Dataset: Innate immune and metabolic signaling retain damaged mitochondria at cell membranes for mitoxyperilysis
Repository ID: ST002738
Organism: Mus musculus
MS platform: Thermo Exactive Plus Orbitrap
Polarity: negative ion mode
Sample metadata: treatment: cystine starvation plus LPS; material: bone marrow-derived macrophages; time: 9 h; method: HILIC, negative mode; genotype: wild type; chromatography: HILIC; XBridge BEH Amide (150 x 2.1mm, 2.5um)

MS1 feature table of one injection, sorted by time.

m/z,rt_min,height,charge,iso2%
174.077,13.44,7.1e4,-,-
693.336,13.44,4.1e4,-,-
283.068,13.48,1.7e5,-,-
216.087,13.48,1.1e5,-,-
267.194,13.48,4.4e4,-,-
264.143,13.52,1.2e5,-,-
267.137,13.52,5.5e4,-,-
837.345,13.52,5.0e4,-,-
464.985,13.52,4.4e4,-,-
188.035,13.52,4.4e4,-,-
144.045,13.52,4.2e4,-,-
497.656,13.52,4.1e4,-,-
108.020,13.56,1.5e5,-,-
299.116,13.56,8.0e4,-,-
92.025,13.56,6.6e4,-,-
694.669,13.56,4.3e4,-,-
749.936,13.60,2.7e5,2,-
266.958,13.60,1.6e5,-,-
370.099,13.60,1.5e5,-,-
593.307,13.60,1.3e5,-,-
735.918,13.60,1.3e5,2,-
751.436,13.60,1.2e5,-,-
482.254,13.60,9.7e4,2,-
748.928,13.60,8.7e4,2,-
192.052,13.60,6.3e4,-,-
267.123,13.60,5.4e4,-,-
267.160,13.60,4.4e4,-,-
334.123,13.64,7.3e5,1,-
736.926,13.64,2.6e5,2,-
189.034,13.64,1.1e5,-,-
314.208,13.64,9.4e4,-,-
125.946,13.64,8.0e4,-,-
169.834,13.64,7.6e4,-,-
267.130,13.64,6.3e4,-,-
784.340,13.64,5.7e4,-,-
267.125,13.64,5.1e4,-,-
291.101,13.67,1.9e5,-,-
267.119,13.67,1.5e5,-,-
267.187,13.67,1.3e5,-,-
283.264,13.67,8.5e4,-,-
137.987,13.67,7.2e4,-,-
498.989,13.67,4.9e4,-,-
279.101,13.71,3.0e5,-,-
108.020,13.71,2.3e5,-,-
134.023,13.71,2.2e5,-,-
224.060,13.71,2.1e5,-,-
708.895,13.71,1.3e5,2,-
136.028,13.71,9.7e4,-,-
62.861,13.71,8.5e4,-,-
723.412,13.71,7.2e4,-,-
92.025,13.71,7.1e4,-,-
66.895,13.71,7.1e4,-,-
147.031,13.71,6.0e4,-,-
758.939,13.71,5.8e4,-,-
676.892,13.71,5.7e4,-,-
694.005,13.71,5.2e4,-,-
306.044,13.75,2.2e5,-,-
71.054,13.75,1.5e5,-,-
220.971,13.75,1.5e5,-,-
290.088,13.75,1.4e5,-,-
535.153,13.75,1.4e5,-,-
706.901,13.75,1.1e5,2,-
177.041,13.75,1.0e5,-,-
130.051,13.75,1.0e5,-,-
738.426,13.75,8.7e4,2,-
329.482,13.75,7.0e4,-,-
270.074,13.75,6.3e4,-,-
573.128,13.75,6.1e4,-,-
267.166,13.75,5.9e4,-,-
91.632,13.75,5.6e4,-,-
838.675,13.79,6.7e4,-,-
171.832,13.79,3.9e4,-,-
134.883,13.83,1.4e5,-,-
320.128,13.83,8.2e4,-,-
125.873,13.83,5.3e4,-,-
751.946,13.83,5.0e4,2,-
87.045,13.83,4.8e4,-,-
852.469,13.83,4.6e4,-,-
328.224,13.83,4.2e4,-,-
178.040,13.87,7.0e5,-,-
363.111,13.87,6.4e5,1,30
298.069,13.87,1.5e5,1,44
198.090,13.87,1.4e5,-,-
201.025,13.87,4.1e4,-,-
257.819,13.87,3.8e4,-,-
221.800,13.91,3.9e4,-,-
70.946,13.95,1.0e6,-,-
72.943,13.95,8.2e5,-,-
128.999,13.95,1.0e5,-,-
402.122,13.95,6.7e4,-,-
130.996,13.95,6.4e4,-,-
334.177,13.95,4.7e4,-,-
366.146,13.95,4.6e4,-,-
129.893,13.99,5.0e5,-,-
266.089,13.99,3.2e5,-,-
302.066,13.99,2.2e5,1,29
150.042,13.99,1.6e5,-,-
152.936,13.99,1.1e5,1,-
176.981,13.99,7.2e4,-,-
498.323,14.03,4.3e4,-,-
